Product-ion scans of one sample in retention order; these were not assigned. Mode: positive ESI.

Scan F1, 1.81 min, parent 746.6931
strong (>30%): 122.9247 206.8859 274.8732 290.8470
medium (5-30%): 190.9119 258.8997 358.8349
weak (<5%): 342.8603 426.8215

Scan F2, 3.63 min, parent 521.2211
strong (>30%): 489.1939 521.2201
medium (5-30%): 169.0475 171.0262 229.0692 333.0783 336.0582 336.0979 405.1366 463.1797 503.2124
weak (<5%): 425.4490 448.9687 504.2199

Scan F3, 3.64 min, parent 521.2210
strong (>30%): 489.1940 521.2202
medium (5-30%): 171.0261 333.0786 336.0914 361.1090 405.1396 503.2113
weak (<5%): 169.0468 229.0679 317.0828 318.0912 425.4509 487.2174

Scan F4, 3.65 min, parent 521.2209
strong (>30%): 489.1932 521.2198
medium (5-30%): 141.0519 157.0473 169.0481 171.0261 229.0674 289.0877 333.0788 336.0820 361.1114 405.1358 463.1783 503.2083

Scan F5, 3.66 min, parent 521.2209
strong (>30%): 521.2198
medium (5-30%): 141.0520 169.0467 171.0262 172.0340 259.0778 301.0904 333.0792 336.0640 336.1053 361.1090 405.1361 489.1932 503.2068

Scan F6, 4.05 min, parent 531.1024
strong (>30%): 158.9963 185.0122 219.0177 245.0330 333.0488 485.0958
medium (5-30%): 177.0074 189.0072 201.0071 203.0230 243.0177 255.0171 351.0595 467.0859

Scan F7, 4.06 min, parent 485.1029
strong (>30%): 158.9965 219.0176 485.1036
medium (5-30%): 177.0070 183.0659 185.0122 201.0064 203.0224 245.0327 315.0398 333.0474 336.0591 336.0923 351.0591

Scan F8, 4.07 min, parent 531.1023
strong (>30%): 219.0175 333.0489 485.0964
medium (5-30%): 158.9963 177.0072 185.0122 189.0066 201.0066 203.0219 243.0179 245.0334 315.0393 351.0600 467.0864

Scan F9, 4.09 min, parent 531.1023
strong (>30%): 219.0177 333.0492 485.0965
medium (5-30%): 158.9965 170.9966 177.0066 185.0121 189.0069 201.0069 203.0225 245.0330 315.0385 351.0602
weak (<5%): 215.0233

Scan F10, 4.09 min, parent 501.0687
strong (>30%): 234.9898 319.0111
medium (5-30%): 198.9684 216.9789 240.9799 252.9790 301.0010 302.9969 309.0056 313.0010 336.0378 336.0723 349.0226 369.0254

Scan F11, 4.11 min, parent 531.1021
strong (>30%): 219.0174 333.0490 485.0967
medium (5-30%): 158.9964 177.0069 185.0120 189.0074 203.0229 215.0221 245.0333 255.0171 315.0370 351.0584
weak (<5%): 285.1090

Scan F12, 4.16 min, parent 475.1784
strong (>30%): 443.1516 475.1801
medium (5-30%): 126.9999 147.0440 169.0110 169.0468 183.0254 272.0508 287.0372 315.0666 359.0938 399.1643 413.1768 441.1703

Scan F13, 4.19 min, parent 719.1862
strong (>30%): 277.0383 379.0698
medium (5-30%): 158.9965 177.0068 249.0439 259.0276 295.0485 319.0476
weak (<5%): 98.9761 219.0171 219.0338 237.0436

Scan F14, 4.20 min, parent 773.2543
strong (>30%): 277.0376 379.0700
medium (5-30%): 98.9760 126.1143 158.9970 177.0069 230.2721 259.0285 295.0505 319.0499 329.8899 747.4214 747.5403
weak (<5%): 222.8615

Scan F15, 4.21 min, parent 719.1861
strong (>30%): 277.0383 379.0696
medium (5-30%): 158.9964 177.0070 259.0277 295.0483 319.0484
weak (<5%): 98.9761 219.0163 219.0332 237.0432 249.0429 291.0545 301.0367

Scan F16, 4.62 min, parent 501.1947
strong (>30%): 325.0308 483.1826 501.1898
medium (5-30%): 93.0704 171.0261 229.0674 235.1692 306.1073 318.0922 335.0945 336.0357 336.0697 369.1527 455.1944

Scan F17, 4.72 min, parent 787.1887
strong (>30%): 174.9687 259.0050 277.0154 301.0157 361.0363 421.0575
medium (5-30%): 141.0694 240.9942 243.0100 257.0256 257.9974 261.0207 319.0262 331.0271

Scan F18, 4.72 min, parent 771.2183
strong (>30%): 405.0852
medium (5-30%): 245.0483 263.0588 285.0431 303.0536
weak (<5%): 158.9963 227.0378 243.0328 261.0432 345.0641 609.2303

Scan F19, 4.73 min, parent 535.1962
strong (>30%): 81.0339 535.1953
medium (5-30%): 69.0342 85.0290 91.0547 141.0697 145.0650 187.0754 313.1215 327.1379 355.1313 373.1425 391.1574 517.1838

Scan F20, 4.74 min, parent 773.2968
strong (>30%): 773.2932
medium (5-30%): 336.0662 336.1004 351.1045 405.0842 406.0874 407.0908 414.1634 611.2422
weak (<5%): 189.0522 190.1208 203.0679 237.7953 746.3969

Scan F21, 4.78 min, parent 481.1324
strong (>30%): 481.1270
medium (5-30%): 329.0838 419.1306
weak (<5%): 175.0344 185.0406 267.0814 311.0714 317.0836 319.2231 329.0478 337.0864 379.0966 421.1086 437.7299

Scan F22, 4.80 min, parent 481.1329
strong (>30%): 54.0775 138.0780 198.0234 206.0494 262.8934 305.0552 329.0831

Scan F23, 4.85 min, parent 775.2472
strong (>30%): 407.1011
medium (5-30%): 247.0636 263.0603 287.0601 336.0440 336.0786 336.1137 746.3030
weak (<5%): 66.9599 167.1178 208.9675 574.5856

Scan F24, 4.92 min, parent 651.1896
strong (>30%): 651.1886
medium (5-30%): 82.9225 224.9240 283.3059 336.0720 336.1237 463.1725 497.1628

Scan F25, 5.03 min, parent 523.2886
strong (>30%): 401.1417 523.2849
medium (5-30%): 159.1443 207.0986 289.0533 289.2516 343.2245 345.2393
weak (<5%): 63.9086

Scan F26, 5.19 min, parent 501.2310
strong (>30%): 335.0948 501.2301
medium (5-30%): 246.9900 307.0105 336.0866 336.1237 336.1734 381.0980
weak (<5%): 135.0362 320.2824 333.0786 333.3809 369.0987 455.1977

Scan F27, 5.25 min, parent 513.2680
strong (>30%): 351.2139 513.2675
medium (5-30%): 203.0526 333.2022 336.0845
weak (<5%): 82.9216 127.0399 185.0424 286.7586 335.2222 336.1226 351.2552

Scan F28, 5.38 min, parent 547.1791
strong (>30%): 287.0369 547.1747
medium (5-30%): 59.9401 143.0201 243.0473 283.1305 289.0522 299.1251 312.9991 458.9436 503.1907

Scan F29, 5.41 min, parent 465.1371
strong (>30%): 421.1467 465.1311
medium (5-30%): 217.0836 379.1396
weak (<5%): 79.9645 165.1873 171.0653 216.0760 227.0517 271.0424 327.7690 336.1032 336.1406 421.1008

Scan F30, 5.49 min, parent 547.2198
strong (>30%): 267.0677 349.1459 367.1565
medium (5-30%): 257.0832 285.0782 327.0900 385.1670 387.1086 547.2227
weak (<5%): 308.0940 390.1732 408.1839 503.2268

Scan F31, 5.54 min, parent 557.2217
strong (>30%): 377.1064 421.0953 557.2203
medium (5-30%): 224.9130 335.0950 336.0928 336.1326 359.0935 403.0829 513.2324
weak (<5%): 207.9538 250.1250 300.3326 336.2206

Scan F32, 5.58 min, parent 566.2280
strong (>30%): 457.2104 499.2215
medium (5-30%): 439.2001 481.2131 525.1989
weak (<5%): 219.0178 237.0276 475.2169 480.2271 522.2414 566.2296

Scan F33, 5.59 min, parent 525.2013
strong (>30%): 289.0521 457.2106 481.2430 507.2192
medium (5-30%): 203.0522 210.7635 259.1679 277.1770 345.2419 358.8773 439.2291 463.2298 477.7870 499.2208

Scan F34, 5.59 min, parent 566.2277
strong (>30%): 457.2108 499.2215
medium (5-30%): 439.2000 480.2281 481.2105 525.2010
weak (<5%): 237.0281 475.2192 522.2368

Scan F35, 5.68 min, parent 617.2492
strong (>30%): 269.1057 351.1840 369.1945 573.2587
medium (5-30%): 251.0956 287.1161 311.1170 333.1732 336.1871 353.1268 387.2039 392.2116 453.2179 531.2472

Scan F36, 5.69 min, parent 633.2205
strong (>30%): 267.0679 349.1455 367.1563
medium (5-30%): 91.9626 119.9512 174.9679 181.1252 260.9690 285.0772 327.0892 385.1669 387.1106 478.9855 616.1292

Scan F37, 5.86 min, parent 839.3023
strong (>30%): 371.1374 395.1371 413.1476
medium (5-30%): 353.1275 389.1501 439.1270 455.1586 613.4777
weak (<5%): 84.9368 137.1344 169.9413 219.0172 364.6743 394.1541

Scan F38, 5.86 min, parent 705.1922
strong (>30%): 371.1376 395.1371 413.1476 439.1272
medium (5-30%): 173.0137 219.0178 244.9976 353.1262 387.0746 455.1576
weak (<5%): 394.1543 436.1669 457.1434 527.4895

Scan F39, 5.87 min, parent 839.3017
strong (>30%): 371.1377 395.1367 413.1484 439.1264 613.4783
medium (5-30%): 219.0173 270.8098 336.1940 336.2328 353.1273 389.1477 455.1577 705.4430 746.3588

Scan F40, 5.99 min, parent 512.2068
strong (>30%): 512.2057
medium (5-30%): 136.0620 476.2282
weak (<5%): 63.9920 375.7766 417.2462 437.7021

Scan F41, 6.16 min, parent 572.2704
strong (>30%): 81.0704 93.0703 105.0700 119.0856 121.1012 131.0854 133.1011 143.0854 145.1011 157.1010 159.1166 205.1228 271.1697 336.1868

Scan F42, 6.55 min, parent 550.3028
strong (>30%): 550.3028
medium (5-30%): 57.0707 71.0861 83.0861 95.0857 136.0620 187.8225 296.0080 336.1788 336.2161 468.8050 524.8978
weak (<5%): 57.0181 82.0940

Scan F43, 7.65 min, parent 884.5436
strong (>30%): 545.2181 605.2390 606.2460 884.5435
medium (5-30%): 533.2177 534.2251 547.2335 562.2570 574.2198 607.2540 852.5182
weak (<5%): 474.2046 517.2229 546.2229

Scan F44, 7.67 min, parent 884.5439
strong (>30%): 545.2179 605.2390 606.2457 884.5430
medium (5-30%): 533.2175 534.2247 547.2333 562.2573 607.2540 852.5169
weak (<5%): 474.2049 530.2299 546.2228 574.2198

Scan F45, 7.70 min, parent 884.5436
strong (>30%): 545.2178 605.2388 606.2455 884.5430
medium (5-30%): 533.2175 534.2247 547.2334 562.2566 607.2545 852.5173
weak (<5%): 474.2042 517.2227 546.2228 574.2197

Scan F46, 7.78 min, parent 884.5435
strong (>30%): 545.2180 605.2390 606.2457 884.5429
medium (5-30%): 533.2177 534.2247 547.2334 562.2566 574.2195 607.2538 852.5177
weak (<5%): 474.2047 517.2234 546.2227

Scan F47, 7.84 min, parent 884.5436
strong (>30%): 545.2181 605.2391 606.2458 884.5432
medium (5-30%): 533.2178 534.2249 547.2337 562.2572 574.2200 607.2543 852.5182
weak (<5%): 474.2049 517.2231 546.2227

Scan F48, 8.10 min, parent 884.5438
strong (>30%): 545.2180 605.2390 884.5432
medium (5-30%): 533.2177 534.2247 547.2334 562.2566 606.2460 607.2541 852.5174
weak (<5%): 474.2039 517.2235 546.2228 574.2203

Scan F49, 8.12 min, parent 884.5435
strong (>30%): 545.2180 605.2389 884.5431
medium (5-30%): 533.2177 534.2249 547.2335 562.2570 606.2460 607.2540 852.5175
weak (<5%): 473.1962 474.2043 517.2226 574.2199

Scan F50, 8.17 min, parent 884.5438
strong (>30%): 545.2180 605.2390 884.5431
medium (5-30%): 533.2175 534.2250 547.2333 562.2567 606.2460 607.2542 852.5170
weak (<5%): 473.1960 474.2039 517.2234 574.2200

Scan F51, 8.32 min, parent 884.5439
strong (>30%): 545.2178 605.2390 884.5431
medium (5-30%): 533.2174 534.2244 547.2335 562.2568 606.2461 607.2538 852.5177
weak (<5%): 474.2040 517.2230 530.2306 574.2196

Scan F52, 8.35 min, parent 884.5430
strong (>30%): 545.2178 605.2390 884.5432
medium (5-30%): 533.2174 534.2247 547.2337 562.2571 606.2460 607.2546 852.5173
weak (<5%): 473.1973 474.2042 517.2228 574.2202

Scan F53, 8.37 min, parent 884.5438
strong (>30%): 545.2181 605.2391 884.5433
medium (5-30%): 533.2178 534.2250 547.2338 562.2574 606.2462 607.2540 852.5175
weak (<5%): 473.1963 474.2043 517.2236 574.2199

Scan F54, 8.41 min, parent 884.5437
strong (>30%): 545.2178 605.2388 884.5429
medium (5-30%): 533.2175 534.2247 547.2335 562.2567 606.2460 607.2537 852.5177
weak (<5%): 474.2033 517.2227 530.2307 574.2199

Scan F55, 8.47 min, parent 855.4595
strong (>30%): 282.9792 577.2351 599.2192 855.4583
medium (5-30%): 264.9685 300.9899 313.2735 317.1785 335.2575 341.0215 595.2460 617.2304 618.2612
weak (<5%): 373.2041

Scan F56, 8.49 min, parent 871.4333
strong (>30%): 313.2733 333.1507 335.2576 372.9882 533.2545 592.2684 593.2780 611.2170
medium (5-30%): 298.9514 336.9667 354.9779 407.1876 615.1916 633.2027

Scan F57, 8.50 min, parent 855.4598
strong (>30%): 282.9797 577.2355 599.2192 855.4618
medium (5-30%): 283.0191 300.9904 313.2736 317.1788 333.1522 335.2593 359.0314 595.2461 617.2323 746.2061

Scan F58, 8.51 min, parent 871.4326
strong (>30%): 313.2733 333.1506 335.2575 372.9884 611.2174
medium (5-30%): 298.9518 336.9664 354.9774 407.1875 533.2542 592.2692 593.2808 615.1919 633.2025

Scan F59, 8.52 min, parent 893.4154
strong (>30%): 333.1505 335.2583 372.9887 615.1923
medium (5-30%): 298.9515 336.9680 354.9765 407.1890 449.1956 633.2043
weak (<5%): 198.9693 334.1493 396.0000 614.2169

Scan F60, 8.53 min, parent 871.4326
strong (>30%): 313.2734 333.1507 335.2577 372.9882 611.2172
medium (5-30%): 198.9691 262.9304 298.9517 336.9668 354.9775 407.1871 593.2867 615.1909 633.2029

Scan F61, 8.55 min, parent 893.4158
strong (>30%): 333.1510 335.2584 372.9883 615.1918
medium (5-30%): 198.9689 298.9511 354.9774 407.1866 448.0493 449.1997 633.2031
weak (<5%): 90.0471 578.8320 701.6635

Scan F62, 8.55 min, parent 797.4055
strong (>30%): 333.1507 469.1443
medium (5-30%): 226.9398 244.9507 282.9656 389.1765 463.1534 571.4716
weak (<5%): 184.0733 331.1331 384.2577 445.1489 513.3785 543.1822

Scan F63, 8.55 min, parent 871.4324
strong (>30%): 313.2735 333.1508 335.2577 372.9883 611.2180
medium (5-30%): 198.9691 262.9301 298.9514 336.9673 354.9767 407.1875 593.2862 615.1923 633.2018

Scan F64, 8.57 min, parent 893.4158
strong (>30%): 333.1509 335.2575 372.9882 615.1938
medium (5-30%): 198.9691 280.9437 298.9521 312.9665 336.9669 354.9774 407.1869 633.2028 713.3492 867.4307

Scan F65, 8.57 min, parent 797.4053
strong (>30%): 333.1508
medium (5-30%): 226.9398 244.9496 282.9653 311.2588 331.1328 389.1775 463.1542 469.1454 543.1824 571.4733 716.6699 734.3394
weak (<5%): 413.1150

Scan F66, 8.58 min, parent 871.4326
strong (>30%): 313.2734 333.1504 335.2573 372.9884 611.2176
medium (5-30%): 198.9687 262.9307 280.9415 298.9514 336.9676 354.9777 407.1873 615.1904 633.2017

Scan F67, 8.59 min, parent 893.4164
strong (>30%): 333.1508 335.2575 615.1899
medium (5-30%): 208.7938 298.9523 327.8637 336.9696 354.9777 372.9888 407.1881 534.1447 627.8879 633.2037 674.0546

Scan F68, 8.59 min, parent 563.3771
strong (>30%): 177.0882 207.0988 223.1298 253.1405
medium (5-30%): 131.1060 193.1194 283.1516 329.1934 336.3560 336.3926
weak (<5%): 519.0630

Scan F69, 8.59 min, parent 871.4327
strong (>30%): 313.2734 333.1506 335.2582 372.9886 611.2186
medium (5-30%): 198.9693 262.9303 298.9514 336.9658 354.9775 407.1873 593.2037 615.1917 633.2036

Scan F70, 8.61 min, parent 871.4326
strong (>30%): 313.2738 333.1508 335.2578 372.9882 611.2180 615.1913 633.2048
medium (5-30%): 198.9686 262.9292 298.9512 336.9669 354.9774 385.2029 407.1881

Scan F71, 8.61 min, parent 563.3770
strong (>30%): 177.0883 207.0989 223.1304 253.1406
medium (5-30%): 131.1070 192.9694 269.1705 283.1519 329.1921 336.3151 336.3533 336.4097 372.2361 471.1552

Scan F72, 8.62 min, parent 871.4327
strong (>30%): 313.2735 333.1504 335.2578 372.9879 611.2187
medium (5-30%): 198.9691 280.9403 298.9520 336.9679 354.9771 407.1876 593.2006 615.1912 633.2009

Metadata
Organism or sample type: Helianthus tuberosus
Instrument: Orbitrap Fusion
Sample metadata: material: stem; setting: botanical garden, adult live plants
Dataset: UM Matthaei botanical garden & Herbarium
